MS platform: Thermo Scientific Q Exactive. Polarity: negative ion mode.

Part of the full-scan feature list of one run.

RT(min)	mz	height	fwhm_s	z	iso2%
2.51	88.004	2.1e5	31	-	-
2.51	152.002	1.0e5	6	-	-
2.51	112.999	9.7e4	49	-	-
2.51	139.985	6.2e4	8	-	-
2.51	126.987	5.8e4	6	-	-
2.52	99.009	1.7e5	8	-	-
2.52	167.836	1.6e5	4	-	-
2.52	173.968	1.5e5	5	-	-
2.52	278.938	6.8e4	36	-	-
2.52	208.991	6.4e4	6	-	-
2.52	208.935	3.3e4	39	-	-
2.53	252.942	2.6e5	5	-	-
2.53	150.056	2.3e5	14	-	-
2.53	190.037	2.0e5	8	-	-
2.53	197.958	1.6e5	29	-	-
2.53	126.905	1.6e5	2	-	-
2.53	192.959	1.5e5	44	-	-
2.53	160.935	1.4e5	4	-	-
2.53	204.043	1.1e5	6	-	-
2.53	255.822	1.0e5	4	-	-
2.53	200.961	8.2e4	4	-	-
2.53	132.886	6.6e4	7	-	-
2.53	199.954	6.5e4	25	-	-
2.53	77.015	6.5e4	30	-	-
2.53	131.014	5.4e4	2	-	-
2.53	176.981	5.4e4	12	-	-
2.53	326.111	5.0e4	11	-	-
2.53	194.956	5.0e4	15	-	-
2.53	180.860	4.8e4	7	-	-
2.53	132.946	4.7e4	9	-	-
2.53	159.939	4.6e4	2	-	-
2.53	234.931	4.0e4	6	-	-
2.53	206.040	3.8e4	6	-	-
2.53	468.217	3.5e4	4	-	-
2.53	277.942	3.5e4	36	-	-
2.53	130.017	3.3e4	4	-	-
2.54	302.066	3.7e5	5	1	32
2.54	128.892	2.3e5	6	1	99
2.54	93.035	1.4e5	8	-	-
2.54	254.939	1.1e5	4	-	-
2.54	257.819	1.0e5	3	-	-
2.54	319.140	9.5e4	6	-	-
2.54	149.024	8.1e4	29	-	-
2.54	251.945	7.1e4	5	-	-
2.54	243.062	7.0e4	5	-	-
2.54	276.978	4.7e4	5	-	-
2.54	259.816	4.0e4	4	-	-
2.54	276.932	3.9e4	26	-	-
2.54	356.915	3.8e4	15	-	-
2.54	253.942	3.8e4	2	-	-
2.54	200.951	3.4e4	37	-	-
2.54	194.906	3.4e4	4	-	-
2.55	279.039	3.1e5	5	1	30
2.55	166.836	1.8e5	5	-	-
2.55	94.965	1.7e5	15	-	-
2.55	141.070	1.6e5	4	-	-
2.55	330.919	1.4e5	8	1	-
2.55	122.976	1.1e5	7	-	-
2.55	168.832	8.2e4	5	-	-
2.55	258.921	7.2e4	7	-	-
2.55	218.965	5.0e4	9	-	-
2.55	155.046	4.7e4	5	-	-
2.55	132.993	4.3e4	6	-	-
2.55	135.031	3.3e4	7	-	-
2.56	322.077	3.5e5	4	1	-
2.56	130.996	2.8e5	5	-	-
2.56	307.112	2.4e5	4	1	-
2.56	164.838	2.2e5	5	-	-
2.56	159.905	1.8e5	4	-	-
2.56	130.957	1.3e5	36	-	-
2.56	229.134	4.3e4	4	-	-
2.56	325.107	3.9e4	4	-	-
2.57	223.029	3.7e5	5	-	-
2.57	191.020	1.3e5	8	-	-
2.57	303.233	1.1e5	33	1	-
2.57	79.957	1.0e5	9	-	-
2.57	119.976	8.8e4	5	-	-
2.57	97.965	8.7e4	4	-	-
2.57	261.055	8.5e4	6	-	-
2.57	321.081	8.4e4	4	-	-
2.57	152.884	7.8e4	11	-	-
2.57	186.925	6.5e4	4	-	-
2.57	83.001	6.4e4	11	-	-
2.57	197.718	6.3e4	8	-	-
2.57	83.050	3.8e4	8	-	-
2.58	119.947	3.6e5	17	-	-
2.58	132.900	2.8e5	5	-	-
2.58	99.009	2.5e5	37	-	-
2.58	124.988	2.2e5	7	-	-
2.58	146.082	2.1e5	5	-	-
2.58	280.076	2.0e5	3	-	-
2.58	137.892	2.0e5	5	-	-
2.58	112.988	2.0e5	8	-	-
2.58	158.847	1.9e5	10	-	-
2.58	166.051	1.9e5	16	-	-
2.58	243.103	1.6e5	4	-	-
2.58	111.009	1.6e5	8	-	-
2.58	145.014	1.1e5	8	-	-
2.58	213.052	1.0e5	11	-	-
2.58	171.831	8.6e4	7	-	-
